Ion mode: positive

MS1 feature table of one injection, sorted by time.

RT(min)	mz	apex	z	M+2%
2.57	470.012	3.8e3	-	-
2.57	257.979	3.6e3	-	-
2.57	547.760	3.0e4	2	-
2.57	570.260	1.2e4	2	-
2.57	381.675	1.1e4	2	-
2.57	295.613	4.7e3	2	-
2.57	566.730	4.5e3	-	-
2.57	424.903	4.4e3	3	-
2.57	601.575	4.3e3	2	-
2.57	601.826	4.0e3	-	-
2.57	553.269	3.7e3	-	-
2.58	695.358	1.0e4	2	-
2.58	378.159	1.0e4	3	-
2.58	476.559	6.3e3	3	-
2.58	491.750	2.8e4	2	-
2.58	474.244	1.6e4	-	-
2.58	372.219	1.2e4	2	-
2.58	340.820	6.7e3	3	-
2.58	332.659	5.1e3	2	-
2.58	483.732	4.7e3	-	-
2.58	403.198	4.6e3	-	-
2.58	358.197	4.2e3	-	-
2.58	483.983	4.2e3	-	-
2.58	257.975	3.7e3	-	-
2.59	474.494	1.4e4	-	-
2.59	526.295	1.1e4	-	-
2.59	526.045	1.0e4	2	-
2.59	443.256	1.0e4	2	-
2.59	631.987	7.4e3	3	-
2.59	474.995	3.9e3	-	-
2.59	371.690	3.8e3	-	-
2.59	432.254	1.3e4	2	-
2.59	401.837	1.2e4	3	-
2.59	459.987	1.1e4	-	-
2.59	612.980	5.6e3	3	-
2.59	239.966	5.0e3	-	-
2.59	309.648	4.1e3	-	-
2.60	461.266	1.4e4	2	-
2.60	460.241	9.1e3	-	-
2.60	554.287	7.4e3	-	-
